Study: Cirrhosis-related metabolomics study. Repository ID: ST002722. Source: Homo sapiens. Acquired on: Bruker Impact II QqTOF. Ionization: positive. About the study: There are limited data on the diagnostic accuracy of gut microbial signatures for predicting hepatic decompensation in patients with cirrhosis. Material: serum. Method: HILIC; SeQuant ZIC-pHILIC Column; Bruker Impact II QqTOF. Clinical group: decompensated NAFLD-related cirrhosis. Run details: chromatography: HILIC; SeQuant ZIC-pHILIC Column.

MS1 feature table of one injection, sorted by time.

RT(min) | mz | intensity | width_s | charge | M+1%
24.89 | 73.065 | 6.6e2 | 3 | - | -
24.90 | 132.102 | 4.7e2 | 6 | - | -
24.91 | 217.039 | 4.5e2 | 3 | - | -
24.97 | 125.072 | 6.3e2 | 14 | - | -
24.98 | 217.038 | 4.9e2 | 4 | - | -
24.98 | 158.996 | 4.0e2 | 2 | - | -
25.02 | 73.064 | 4.6e2 | 4 | - | -
25.06 | 126.056 | 4.6e2 | 13 | - | -
25.09 | 159.050 | 4.5e2 | 3 | - | -
25.10 | 172.990 | 6.8e2 | 10 | - | -
25.11 | 140.070 | 5.3e2 | 5 | - | -
25.14 | 277.013 | 4.2e2 | 5 | - | -
25.15 | 305.967 | 1.3e3 | 28 | - | -
25.16 | 163.019 | 8.1e2 | 33 | - | -
25.18 | 125.071 | 5.4e2 | 3 | - | -
25.18 | 217.040 | 5.3e2 | 1 | - | -
25.18 | 158.998 | 8.7e2 | 3 | - | -
25.20 | 329.209 | 5.7e2 | 1 | - | -
25.21 | 173.986 | 7.5e2 | 32 | - | -
25.23 | 175.029 | 6.1e2 | 1 | - | -
25.23 | 116.986 | 6.2e2 | 4 | - | -
25.24 | 203.076 | 6.7e2 | 5 | - | -
25.24 | 221.089 | 5.3e2 | 3 | - | -
25.30 | 128.071 | 8.2e2 | 83 | - | -
25.31 | 140.070 | 6.3e2 | 4 | - | -
25.31 | 125.072 | 5.7e2 | 7 | - | -
25.32 | 329.213 | 4.7e2 | 4 | - | -
25.33 | 305.967 | 1.2e3 | 24 | - | -
25.34 | 159.051 | 6.6e2 | 9 | - | -
25.37 | 73.065 | 5.8e2 | 6 | - | -
25.37 | 82.026 | 7.8e2 | 26 | - | -
25.39 | 126.055 | 4.4e2 | 3 | - | -
25.40 | 132.103 | 6.1e2 | 8 | - | -
25.41 | 329.210 | 5.1e2 | 4 | - | -
25.46 | 175.029 | 5.3e2 | 3 | - | -
25.46 | 173.986 | 7.2e2 | 11 | - | -
25.52 | 221.088 | 7.3e2 | 17 | - | -
25.55 | 173.986 | 9.7e2 | 3 | - | -
25.59 | 175.027 | 5.8e2 | 4 | - | -
25.60 | 73.065 | 6.7e2 | 5 | - | -
25.61 | 125.072 | 5.9e2 | 16 | - | -
25.61 | 157.018 | 8.0e2 | 77 | - | -
25.62 | 329.210 | 5.5e2 | 10 | - | -
25.63 | 311.201 | 1.2e3 | 23 | - | -
25.63 | 158.998 | 5.5e2 | 3 | - | -
25.67 | 82.026 | 6.9e2 | 4 | - | -
25.68 | 172.990 | 5.9e2 | 21 | - | -
25.69 | 201.061 | 6.5e2 | 3 | - | -
25.70 | 219.072 | 6.4e2 | 3 | - | -
25.70 | 163.018 | 4.9e2 | 3 | - | -
25.72 | 132.103 | 4.6e2 | 14 | - | -
25.73 | 158.997 | 6.6e2 | 4 | - | -
25.73 | 173.986 | 4.8e2 | 3 | - | -
25.79 | 329.211 | 4.8e2 | 6 | - | -
25.82 | 203.077 | 8.7e2 | 30 | - | -
25.82 | 173.986 | 6.4e2 | 16 | - | -
25.84 | 201.061 | 7.3e2 | 18 | - | -
25.85 | 125.072 | 7.7e2 | 11 | - | -
25.85 | 158.997 | 6.2e2 | 3 | - | -
25.87 | 217.039 | 5.0e2 | 5 | - | -
25.88 | 163.019 | 7.8e2 | 15 | - | -
25.90 | 172.990 | 9.0e2 | 4 | - | -
25.90 | 329.211 | 4.0e2 | 4 | - | -
25.92 | 132.103 | 4.1e2 | 3 | - | -
25.98 | 172.990 | 5.0e2 | 2 | - | -
26.00 | 116.072 | 5.3e2 | 2 | - | -
26.01 | 82.026 | 7.4e2 | 22 | - | -
26.01 | 305.967 | 1.1e3 | 30 | - | -
26.02 | 329.210 | 5.8e2 | 3 | - | -
26.04 | 175.028 | 5.5e2 | 3 | - | -
26.04 | 132.103 | 5.3e2 | 7 | - | -
26.05 | 125.071 | 6.9e2 | 6 | - | -
26.06 | 217.039 | 5.2e2 | 3 | - | -
26.11 | 158.997 | 4.6e2 | 3 | - | -
26.12 | 82.026 | 9.0e2 | 22 | - | -
26.15 | 203.077 | 9.7e2 | 19 | - | -
26.19 | 141.041 | 7.2e2 | 19 | - | -
26.20 | 132.102 | 5.9e2 | 5 | - | -
26.20 | 175.028 | 5.6e2 | 2 | - | -
26.22 | 81.031 | 8.3e2 | 59 | - | -
26.22 | 173.986 | 6.3e2 | 18 | - | -
26.23 | 329.208 | 3.9e2 | 4 | - | -
26.24 | 116.071 | 5.3e2 | 3 | - | -
26.26 | 125.072 | 8.6e2 | 12 | - | -
26.26 | 73.065 | 5.4e2 | 3 | - | -
26.27 | 175.028 | 5.6e2 | 6 | - | -
26.27 | 311.201 | 1.2e3 | 34 | - | -
26.27 | 157.018 | 8.1e2 | 16 | - | -
26.32 | 172.990 | 6.3e2 | 3 | - | -
26.32 | 177.009 | 4.0e2 | 2 | - | -
26.34 | 158.997 | 5.4e2 | 1 | - | -
26.35 | 201.061 | 7.7e2 | 16 | - | -
26.38 | 163.019 | 7.0e2 | 21 | - | -
26.41 | 221.087 | 1.0e3 | 25 | - | -
26.42 | 173.986 | 6.3e2 | 5 | - | -
26.42 | 126.056 | 5.9e2 | 5 | - | -
26.43 | 125.072 | 5.9e2 | 3 | - | -
26.43 | 219.070 | 4.8e2 | 1 | - | -
26.44 | 221.088 | 1.0e3 | 18 | - | -
26.45 | 141.040 | 7.5e2 | 16 | - | -
26.45 | 161.067 | 5.4e2 | 6 | - | -
26.48 | 219.072 | 6.4e2 | 2 | - | -
26.49 | 73.065 | 6.6e2 | 4 | - | -
26.50 | 175.028 | 5.2e2 | 3 | - | -
26.51 | 132.103 | 4.7e2 | 5 | - | -
26.52 | 163.019 | 6.0e2 | 8 | - | -
26.53 | 172.990 | 5.6e2 | 21 | - | -
26.54 | 157.018 | 6.3e2 | 10 | - | -
26.57 | 159.051 | 1.3e3 | 12 | - | -
26.62 | 329.210 | 4.4e2 | 3 | - | -
26.68 | 81.031 | 7.2e2 | 9 | - | -
26.68 | 173.986 | 6.9e2 | 11 | - | -
26.71 | 157.018 | 8.6e2 | 10 | - | -
26.74 | 201.097 | 5.1e2 | 6 | - | -
26.74 | 73.065 | 4.8e2 | 12 | - | -
26.74 | 132.104 | 4.3e2 | 6 | - | -
26.76 | 329.211 | 4.5e2 | 9 | - | -
26.76 | 126.057 | 4.0e2 | 4 | - | -
26.81 | 141.041 | 1.1e3 | 3 | - | -
26.83 | 201.062 | 7.9e2 | 21 | - | -
26.83 | 158.997 | 4.8e2 | 4 | - | -
26.84 | 82.026 | 5.2e2 | 3 | - | -
26.84 | 315.232 | 9.7e2 | 33 | - | -
26.84 | 172.990 | 5.3e2 | 3 | - | -
26.85 | 217.038 | 4.7e2 | 5 | - | -
26.86 | 163.019 | 8.0e2 | 16 | - | -
26.86 | 104.993 | 6.6e2 | 16 | - | -
26.87 | 175.029 | 5.1e2 | 7 | - | -
26.87 | 162.035 | 4.8e2 | 4 | - | -
26.89 | 157.018 | 7.1e2 | 7 | - | -
26.89 | 219.072 | 5.9e2 | 9 | - | -
26.89 | 126.055 | 5.3e2 | 3 | - | -
26.90 | 177.062 | 4.1e2 | 2 | - | -
26.91 | 82.027 | 5.1e2 | 2 | - | -
26.93 | 311.200 | 1.3e3 | 42 | - | -
26.97 | 128.071 | 8.2e2 | 26 | - | -
26.99 | 161.030 | 5.9e2 | 5 | - | -
27.00 | 217.037 | 4.9e2 | 4 | - | -
27.01 | 203.077 | 1.2e3 | 62 | - | -
27.01 | 173.986 | 8.0e2 | 14 | - | -
27.04 | 82.026 | 7.0e2 | 25 | - | -
27.04 | 104.993 | 6.7e2 | 24 | - | -
27.06 | 219.071 | 7.6e2 | 4 | - | -
27.08 | 157.018 | 7.4e2 | 22 | - | -
27.08 | 128.072 | 5.4e2 | 2 | - | -
27.08 | 217.039 | 4.2e2 | 3 | - | -
27.10 | 172.990 | 6.4e2 | 11 | - | -
27.11 | 305.967 | 1.0e3 | 57 | - | -
27.11 | 315.234 | 8.9e2 | 8 | - | -
27.14 | 219.072 | 6.2e2 | 4 | - | -
27.15 | 201.061 | 8.0e2 | 26 | - | -
27.15 | 329.211 | 6.1e2 | 13 | - | -
27.16 | 81.031 | 7.1e2 | 26 | - | -
27.18 | 173.986 | 7.3e2 | 9 | - | -
27.18 | 172.990 | 6.7e2 | 4 | - | -
27.18 | 161.066 | 4.0e2 | 3 | - | -
27.18 | 143.055 | 1.2e3 | 15 | - | -
27.19 | 132.103 | 4.9e2 | 4 | - | -
27.19 | 141.041 | 8.2e2 | 22 | - | -
27.19 | 217.039 | 6.2e2 | 4 | - | -
27.22 | 329.212 | 5.9e2 | 2 | - | -
27.25 | 163.019 | 4.8e2 | 5 | - | -
27.25 | 219.072 | 6.1e2 | 7 | - | -
27.25 | 175.027 | 5.5e2 | 8 | - | -
27.30 | 217.039 | 6.7e2 | 4 | - | -
27.32 | 126.056 | 3.8e2 | 3 | - | -
27.32 | 172.991 | 6.1e2 | 4 | - | -
27.35 | 132.103 | 4.1e2 | 3 | - | -
27.37 | 125.072 | 8.8e2 | 52 | - | -
27.37 | 104.993 | 6.0e2 | 3 | - | -
27.38 | 250.987 | 8.0e2 | 7 | - | -
27.38 | 173.985 | 5.6e2 | 4 | - | -
27.40 | 73.065 | 5.9e2 | 4 | - | -
27.42 | 201.061 | 5.7e2 | 5 | - | -
27.44 | 169.087 | 5.7e2 | 12 | - | -
27.44 | 109.101 | 5.4e2 | 5 | - | -
27.45 | 172.134 | 1.1e3 | 6 | - | -
27.45 | 681.485 | 8.7e2 | 45 | - | -
27.45 | 663.456 | 6.9e2 | 6 | - | -
27.45 | 244.191 | 4.5e2 | 5 | - | -
27.46 | 149.060 | 4.5e2 | 4 | - | -
27.47 | 327.008 | 7.7e2 | 45 | - | -
27.47 | 251.181 | 5.0e2 | 8 | - | -
27.49 | 132.104 | 4.2e2 | 4 | - | -
27.50 | 205.086 | 7.3e2 | 28 | - | -
27.50 | 415.209 | 5.8e2 | 4 | - | -
27.52 | 73.065 | 7.5e2 | 8 | - | -
27.54 | 194.117 | 4.7e2 | 4 | - | -
27.55 | 332.142 | 6.5e2 | 10 | - | -
27.56 | 159.052 | 6.2e2 | 5 | - | -
27.57 | 277.181 | 6.9e2 | 5 | - | -
27.57 | 315.232 | 6.0e2 | 22 | - | -
27.60 | 329.007 | 6.1e2 | 12 | - | -
27.60 | 109.102 | 8.2e2 | 17 | - | -
27.65 | 251.181 | 8.2e2 | 16 | - | -
27.66 | 415.211 | 6.5e2 | 12 | - | -
27.70 | 149.060 | 6.7e2 | 4 | - | -
27.71 | 277.179 | 5.7e2 | 9 | - | -
27.72 | 311.201 | 6.1e2 | 25 | - | -
27.73 | 250.178 | 2.6e3 | 59 | - | -
